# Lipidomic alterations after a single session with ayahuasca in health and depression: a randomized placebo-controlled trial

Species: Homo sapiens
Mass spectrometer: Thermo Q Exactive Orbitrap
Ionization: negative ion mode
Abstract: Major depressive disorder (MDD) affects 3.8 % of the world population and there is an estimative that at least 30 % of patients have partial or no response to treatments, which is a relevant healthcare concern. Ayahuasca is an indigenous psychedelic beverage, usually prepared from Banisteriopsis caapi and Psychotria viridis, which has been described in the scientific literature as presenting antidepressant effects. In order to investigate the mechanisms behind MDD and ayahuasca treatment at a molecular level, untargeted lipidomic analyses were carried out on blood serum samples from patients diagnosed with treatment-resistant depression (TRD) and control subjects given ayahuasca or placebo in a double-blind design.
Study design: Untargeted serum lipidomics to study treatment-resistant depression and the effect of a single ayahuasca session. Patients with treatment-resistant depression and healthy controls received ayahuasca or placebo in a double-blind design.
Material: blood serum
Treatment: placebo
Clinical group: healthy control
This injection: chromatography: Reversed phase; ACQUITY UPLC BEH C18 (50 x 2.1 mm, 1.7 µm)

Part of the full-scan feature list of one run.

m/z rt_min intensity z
583.2556 0.77 1.1e5 -
335.0495 0.78 4.7e5 -
171.0662 0.78 4.2e5 -
181.0505 0.78 3.7e5 -
147.0299 0.78 3.6e5 -
445.2077 0.78 3.1e5 -
258.9161 0.78 2.6e5 -
208.9428 0.78 2.3e5 -
575.2705 0.78 2.2e5 -
410.7320 0.78 2.1e5 -
178.8976 0.78 2.1e5 -
425.1171 0.78 2.0e5 -
241.1444 0.78 2.0e5 -
215.1287 0.78 1.9e5 -
384.7178 0.78 1.9e5 -
235.0610 0.78 1.8e5 -
581.2405 0.78 1.8e5 -
237.0766 0.78 1.5e5 -
140.9718 0.78 1.5e5 -
179.0712 0.78 1.1e5 -
444.6735 0.78 1.0e5 -
270.8984 0.79 5.6e5 -
290.9057 0.79 5.3e5 -
267.1238 0.79 5.2e5 -
178.9631 0.79 5.0e5 -
225.0627 0.79 1.7e5 -
230.9164 0.79 1.5e5 -
127.0764 0.79 1.3e5 -
373.8973 0.81 4.6e5 -
469.8851 0.81 4.6e5 -
380.0324 0.81 4.3e5 -
185.0819 0.81 4.3e5 -
141.0221 0.81 3.5e5 -
508.8127 0.81 3.3e5 -
137.0356 0.81 2.9e5 -
448.8462 0.81 2.6e5 -
406.9359 0.81 2.4e5 -
295.9204 0.81 2.3e5 -
198.9755 0.81 2.0e5 -
519.2399 0.81 1.9e5 -
350.8498 0.81 1.4e5 -
362.9816 0.81 1.4e5 -
372.8864 0.81 1.3e5 -
155.1077 0.81 1.2e5 -
145.0869 0.81 9.6e4 -
141.0110 0.82 4.9e5 -
251.9987 0.82 3.1e5 -
149.0606 0.82 2.8e5 -
140.9128 0.82 2.6e5 -
213.0127 0.82 2.5e5 -
282.9480 0.82 2.1e5 -
142.9097 0.82 1.9e5 -
188.0716 0.82 1.3e5 -
131.0713 0.83 2.4e5 -
159.1025 0.83 1.8e5 -
173.1182 0.83 1.5e5 -
498.9300 0.83 1.2e5 -
190.8945 0.83 1.0e5 -
223.7982 0.83 9.7e4 -
227.0531 0.83 9.2e4 -
117.0558 0.84 4.2e5 -
141.0066 0.84 1.1e5 -
284.9903 0.84 1.1e5 -
175.0975 0.84 9.2e4 -
146.0458 0.85 5.6e5 -
311.1401 0.85 3.2e5 1
146.9595 0.85 1.7e5 -
163.0764 0.85 1.6e5 -
309.1709 0.85 1.6e5 -
178.0953 0.85 1.5e5 -
345.0153 0.85 1.3e5 -
209.9689 0.87 5.1e5 -
148.9700 0.87 3.1e5 -
140.9720 0.87 2.6e5 -
165.0920 0.87 2.4e5 -
274.1045 0.87 1.7e5 -
146.9610 0.87 1.6e5 -
187.1339 0.87 1.5e5 -
230.0280 0.87 1.1e5 -
128.0046 0.87 1.1e5 -
572.8048 0.87 1.0e5 -
481.2806 0.87 1.0e5 -
141.0121 0.88 4.6e5 -
146.9827 0.88 4.5e5 -
236.1053 0.88 4.1e5 -
262.9896 0.88 4.0e5 -
242.1761 0.88 3.1e5 -
378.1531 0.88 2.2e5 -
449.1499 0.88 2.2e5 -
144.0277 0.88 2.1e5 -
103.0401 0.88 2.1e5 -
418.9670 0.88 2.1e5 -
306.0264 0.88 2.0e5 -
146.9720 0.88 1.8e5 -
125.8999 0.88 1.7e5 -
148.9799 0.88 1.6e5 -
146.9600 0.88 1.5e5 -
440.9489 0.88 1.4e5 -
214.8327 0.88 1.3e5 -
373.0104 0.88 1.1e5 -
